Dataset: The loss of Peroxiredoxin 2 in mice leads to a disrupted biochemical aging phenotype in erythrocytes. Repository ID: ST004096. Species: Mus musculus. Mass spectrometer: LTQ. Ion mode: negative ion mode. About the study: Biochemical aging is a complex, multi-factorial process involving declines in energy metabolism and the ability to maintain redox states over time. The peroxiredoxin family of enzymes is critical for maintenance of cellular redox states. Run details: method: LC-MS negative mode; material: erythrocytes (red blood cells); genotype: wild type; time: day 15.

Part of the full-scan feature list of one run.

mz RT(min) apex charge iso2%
136.1 0.71 8.7e3 - -
174.2 0.71 8.5e3 - -
713.7 0.71 8.3e3 - -
898.8 0.71 7.0e3 - -
903.1 0.72 1.3e4 - -
836.0 0.72 1.2e4 - -
827.9 0.72 1.2e4 - -
893.8 0.72 1.2e4 - -
797.8 0.72 1.2e4 - -
394.1 0.72 1.2e4 - -
781.8 0.72 1.1e4 - -
858.4 0.72 1.1e4 - -
351.6 0.72 1.1e4 - -
841.7 0.72 1.0e4 - -
298.0 0.72 9.1e3 - -
743.4 0.72 8.6e3 - -
116.1 0.72 7.5e3 - -
838.2 0.73 1.3e4 - -
891.1 0.73 1.2e4 - -
698.6 0.73 9.3e3 - -
325.8 0.73 6.9e3 - -
446.9 0.73 5.5e3 - -
178.2 0.74 6.9e3 - -
172.6 0.75 7.6e3 - -
321.1 0.76 6.9e3 - -
249.1 0.76 6.4e3 - -
212.1 0.76 5.9e3 - -
155.1 0.76 5.0e3 - -
401.1 0.76 4.7e3 - -
293.6 0.76 4.6e3 - -
214.2 0.76 4.6e3 - -
333.5 0.76 3.2e3 - -
438.3 0.76 2.3e3 - -
297.4 0.76 2.2e3 - -
440.2 0.76 1.9e3 - -
588.1 0.76 8.3e3 - -
393.1 0.76 7.3e3 - -
290.1 0.76 6.6e3 - -
377.1 0.76 4.4e3 - -
335.9 0.76 3.6e3 - -
